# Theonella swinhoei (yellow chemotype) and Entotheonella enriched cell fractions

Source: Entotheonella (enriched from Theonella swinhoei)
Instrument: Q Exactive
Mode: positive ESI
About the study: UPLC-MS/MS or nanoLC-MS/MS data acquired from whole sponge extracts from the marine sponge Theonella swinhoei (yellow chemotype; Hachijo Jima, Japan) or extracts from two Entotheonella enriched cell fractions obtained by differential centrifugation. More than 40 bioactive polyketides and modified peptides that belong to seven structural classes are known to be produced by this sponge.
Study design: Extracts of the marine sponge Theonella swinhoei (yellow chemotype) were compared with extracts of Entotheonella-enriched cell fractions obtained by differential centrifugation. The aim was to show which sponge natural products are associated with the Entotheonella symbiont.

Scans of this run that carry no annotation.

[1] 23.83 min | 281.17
peak_mz	Intensity
69.071	23
81.071	23
83.086	22
89.060	34
90.948	27
95.086	31
109.102	25
118.943	200
136.953	155
149.023	505
150.027	62
160.989	431
161.992	28
179.000	999
180.003	80
197.011	37
230.868	23
281.173	26

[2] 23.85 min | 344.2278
peak_mz	Intensity
57.071	22
89.060	155
98.985	999
116.995	33
133.086	65
174.992	146
176.989	31

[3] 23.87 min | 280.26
peak_mz	Intensity
69.071	21
81.070	31
83.086	20
90.948	26
95.086	39
109.101	30
118.943	201
131.987	21
136.953	127
149.023	694
150.027	70
160.989	438
161.992	26
177.005	36
179.000	999
180.003	74
197.011	34
226.893	26
230.868	28

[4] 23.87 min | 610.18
peak_mz	Intensity
133.086	41
149.023	23
157.086	36
167.056	34
169.026	25
173.060	21
227.200	999
228.204	105
239.095	83
285.009	129
286.009	28
299.061	87
300.062	21
309.203	46
344.976	21
355.070	151
356.070	55
357.068	21
418.995	32

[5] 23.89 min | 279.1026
peak_mz	Intensity
57.071	142
69.071	21
72.938	32
81.001	93
81.070	34
89.940	23
90.948	49
95.086	46
109.032	96
109.102	31
116.948	24
116.964	27
118.943	526
131.987	23
136.953	336
148.991	23
149.023	745
150.027	79
160.989	494
161.992	25
177.005	44
179.000	999
180.002	61
197.011	32
208.883	38
226.893	51
230.868	36

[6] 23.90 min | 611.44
peak_mz	Intensity
133.086	41
157.086	35
167.056	36
173.060	26
199.169	48
227.200	999
228.204	169
239.094	99
285.009	168
286.009	45
287.007	25
299.061	107
300.062	31
309.203	25
344.975	21
355.069	177
356.070	65
357.068	43
418.995	39

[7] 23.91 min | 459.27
peak_mz	Intensity
98.985	39
113.060	74
117.091	25
119.050	23
119.086	49
121.065	29
123.117	25
125.000	420
130.159	28
133.086	343
135.080	90
144.102	88
146.081	79
157.084	25
165.091	23
167.055	62
169.026	208
177.089	53
177.113	48
200.128	25
213.053	43
225.043	58
227.200	27
236.149	999
237.152	91
239.095	53
247.026	25
257.078	23
277.162	29
295.173	27
299.062	39
309.203	40
319.116	24
442.352	517
443.356	122
457.314	105

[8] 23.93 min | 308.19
peak_mz	Intensity
71.086	55
149.023	999
150.027	95
177.055	163
178.058	21

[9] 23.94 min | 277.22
peak_mz	Intensity
71.086	21
81.001	135
95.086	25
109.032	168
123.048	27
129.055	42
149.023	999
151.078	31
158.994	34
161.098	23
176.985	20
177.005	89
193.125	27
219.048	27
221.117	25
235.169	21
249.188	40

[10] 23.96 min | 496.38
peak_mz	Intensity
103.076	39
104.107	444
105.111	27
125.000	28
133.086	24
135.080	49
184.073	999
185.077	57
199.169	97
209.117	92
227.200	868
228.204	149
256.235	23
313.273	34
478.329	50

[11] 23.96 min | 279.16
peak_mz	Intensity
81.001	58
81.071	20
90.948	23
95.086	28
109.032	63
109.102	21
116.964	21
118.943	181
136.953	115
149.023	571
150.027	55
158.994	21
160.990	477
161.992	26
177.005	45
179.000	999
180.003	59
197.011	30
226.894	24
230.868	20

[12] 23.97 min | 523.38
peak_mz	Intensity
113.060	37
133.086	49
167.056	32
184.073	47
197.154	31
199.169	107
227.201	999
228.204	164
299.062	59
300.062	39
301.059	71
302.060	22
346.974	24
407.817	39
425.827	121
426.835	30
443.838	52
445.313	35
481.815	53

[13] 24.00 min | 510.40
peak_mz	Intensity
113.060	73
125.000	25
133.086	144
177.113	26
184.073	549
185.077	28
227.200	611
228.204	99
255.232	999
256.235	184
344.315	35
388.342	39
414.357	28
432.369	23
458.381	29
502.410	28
510.397	25

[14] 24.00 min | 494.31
peak_mz	Intensity
103.076	33
104.107	467
113.060	33
125.000	31
133.086	27
135.080	211
136.084	23
173.096	77
184.073	999
209.117	512
210.120	69
227.200	913
255.231	269
256.235	55
309.205	28
313.273	37
425.827	22
477.823	46
478.330	68

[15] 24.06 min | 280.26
peak_mz	Intensity
81.070	25
90.948	29
95.086	29
109.102	27
116.964	20
118.943	198
131.987	21
136.953	140
149.023	521
150.027	50
160.990	451
161.992	31
177.005	36
179.000	999
180.003	72
197.011	32
230.868	25

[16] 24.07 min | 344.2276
peak_mz	Intensity
57.071	23
87.045	21
88.022	24
89.060	147
98.985	999
113.060	21
116.995	29
133.086	57
135.081	27
174.992	149
176.989	32

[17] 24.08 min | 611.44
peak_mz	Intensity
133.086	51
149.024	25
149.045	26
157.086	35
167.056	50
173.060	27
199.169	41
221.084	29
227.200	999
228.204	163
239.095	128
240.095	37
241.091	20
255.231	25
268.977	26
285.009	219
286.010	57
287.007	32
299.061	135
300.062	40
301.059	22
303.019	21
309.203	24
344.976	34
355.070	237
356.070	86
357.068	48
418.995	47
419.995	24

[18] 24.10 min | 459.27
peak_mz	Intensity
98.985	39
113.060	66
117.091	32
119.049	29
119.086	49
121.065	33
125.000	412
130.159	25
133.086	295
134.089	23
135.081	80
144.102	103
149.023	20
165.091	23
167.055	32
169.026	195
177.089	28
177.112	39
213.053	37
221.081	35
225.043	55
231.063	26
236.149	999
237.152	76
239.095	55
257.079	22
277.162	21
295.171	27
299.062	38
309.203	21
319.115	23
329.172	22
439.845	30
442.352	497
443.355	133
457.314	77

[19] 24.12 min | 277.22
peak_mz	Intensity
71.086	22
81.001	128
95.086	27
109.032	160
109.102	23
111.044	20
123.048	25
129.055	43
149.023	999
151.078	27
158.994	53
161.098	22
176.985	26
177.005	132
193.125	30
219.048	30
221.117	32
235.169	23
249.188	37

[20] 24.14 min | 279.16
peak_mz	Intensity
81.001	82
81.071	35
83.086	20
90.948	26
95.086	40
109.032	92
109.102	32
118.943	180
131.987	21
136.953	117
149.023	791
150.027	75
158.994	21
160.990	463
161.992	25
177.005	49
179.000	999
180.003	59
197.011	30
208.883	20
226.894	32
230.868	30

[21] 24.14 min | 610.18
peak_mz	Intensity
133.086	50
157.086	35
167.056	33
169.026	24
221.084	20
227.201	999
228.204	109
239.095	85
285.009	141
286.010	32
299.062	93
300.062	26
309.203	39
344.976	22
355.070	162
356.070	53
357.068	21
418.995	35

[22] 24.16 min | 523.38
peak_mz	Intensity
113.060	33
133.086	43
167.056	30
184.074	38
199.169	100
227.201	999
228.204	160
299.062	45
300.062	36
301.060	69
407.816	40
425.828	95
426.834	25
443.839	49
445.313	44
481.816	42

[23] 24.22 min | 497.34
peak_mz	Intensity
103.076	46
104.107	307
105.111	24
125.000	21
133.086	33
184.073	619
185.077	41
199.169	159
227.201	999
228.204	177
313.274	23
478.331	31
495.834	41

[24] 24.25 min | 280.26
peak_mz	Intensity
81.071	26
90.948	28
95.086	29
109.102	22
118.943	199
131.987	21
136.953	138
149.023	521
150.027	50
160.990	455
161.992	32
177.005	36
179.000	999
180.003	74
197.011	34
230.868	29

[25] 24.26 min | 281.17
peak_mz	Intensity
69.071	23
81.070	31
83.086	24
89.060	32
90.948	29
95.086	38
97.102	22
109.102	30
118.943	216
136.953	151
149.023	552
150.027	67
160.990	439
161.992	32
179.000	999
180.003	80
197.011	37
226.894	29
230.868	31
281.173	30

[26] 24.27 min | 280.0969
peak_mz	Intensity
57.071	106
67.055	26
69.071	33
72.938	31
81.071	46
83.086	21
89.940	21
90.948	55
95.086	53
107.086	20
109.102	38
116.948	26
116.964	28
118.943	561
131.987	21
136.953	360
148.991	23
149.023	638
150.027	64
160.990	490
161.992	33
177.005	41
179.000	999
180.003	73
197.011	34
230.868	31

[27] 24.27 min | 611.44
peak_mz	Intensity
133.086	33
149.023	23
157.086	41
167.056	27
199.169	51
227.201	999
228.204	160
239.095	72
255.232	24
285.009	123
286.010	30
299.062	75
300.062	23
309.203	49
355.070	130
356.070	53
357.068	35
418.995	23

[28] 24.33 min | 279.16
peak_mz	Intensity
81.001	51
81.071	26
90.948	22
95.086	30
109.032	52
109.101	24
116.964	22
118.943	181
131.987	20
136.953	116
149.023	542
150.027	51
158.994	26
160.989	468
161.992	29
177.005	52
179.000	999
180.003	63
197.011	36
230.868	24

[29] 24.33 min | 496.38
peak_mz	Intensity
103.076	41
104.107	341
125.000	20
133.086	27
184.073	724
185.077	38
199.169	118
227.201	999
228.204	160
313.274	21
478.330	38

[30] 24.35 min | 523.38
peak_mz	Intensity
113.060	28
133.086	42
167.056	25
184.073	26
199.169	110
227.201	999
228.204	158
299.062	44
300.062	32
301.059	62
407.817	38
425.827	94
426.832	29
443.838	37
445.313	55
481.816	36

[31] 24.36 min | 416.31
peak_mz	Intensity
89.060	47
91.055	34
107.086	49
119.086	999
120.089	108
133.086	21
135.080	149
267.122	29

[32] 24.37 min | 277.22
peak_mz	Intensity
71.086	24
81.001	131
81.070	22
95.086	30
109.032	159
109.102	25
111.044	20
123.048	24
129.055	39
149.023	999
151.078	28
158.994	46
161.098	20
177.005	113
193.125	28
219.048	29
221.117	34
235.169	24
249.188	34

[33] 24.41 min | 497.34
peak_mz	Intensity
103.076	45
104.107	415
105.111	26
113.060	23
125.000	26
133.086	34
184.073	862
185.077	57
199.169	205
200.173	23
227.200	999
228.204	164
313.273	29
477.819	20
478.329	39
495.834	40

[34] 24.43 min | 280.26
peak_mz	Intensity
81.070	38
83.086	22
90.948	25
95.086	43
109.102	31
116.964	20
118.943	189
136.953	135
149.023	657
150.027	63
160.989	470
161.992	28
177.005	35
179.000	999
180.003	76
197.011	33
230.868	26

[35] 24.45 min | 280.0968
peak_mz	Intensity
57.071	121
67.055	24
69.071	30
72.938	28
74.953	24
81.071	45
83.086	23
89.940	20
90.948	62
95.086	54
97.102	20
107.086	22
109.102	31
116.948	23
116.964	24
118.943	553
131.987	21
136.953	333
149.023	794
150.027	78
160.990	494
161.992	31
177.005	41
179.000	999
180.002	72
197.011	32
208.883	20
219.174	26
226.894	25
230.868	30

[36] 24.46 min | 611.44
peak_mz	Intensity
133.086	38
149.024	22
157.086	35
167.056	29
199.169	61
227.200	999
228.204	175
239.095	81
255.232	35
285.009	145
286.010	42
287.007	22
299.061	88
300.062	28
309.204	35
344.976	22
355.070	158
356.070	59
357.068	36
418.995	34

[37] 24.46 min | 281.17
peak_mz	Intensity
69.071	26
81.071	27
83.086	21
89.060	28
90.948	28
95.086	30
109.101	22
118.943	217
136.953	145
149.023	515
150.027	63
160.989	448
161.992	33
179.000	999
180.003	79
197.011	39
219.174	25
226.893	34
230.868	28
281.174	23

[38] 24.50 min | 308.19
peak_mz	Intensity
71.086	61
98.985	27
149.023	999
150.027	104
177.055	164
178.058	22

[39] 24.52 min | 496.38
peak_mz	Intensity
103.076	41
104.107	437
105.111	29
125.000	28
133.086	24
184.073	915
185.077	53
199.169	132
227.200	999
228.204	171
313.273	30
478.329	47

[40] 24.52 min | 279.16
peak_mz	Intensity
81.001	54
81.071	28
90.948	22
95.086	31
109.032	58
109.102	25
118.943	171
136.953	120
149.023	546
150.027	51
158.994	21
160.990	456
161.992	26
177.005	46
179.000	999
180.003	59
197.011	29
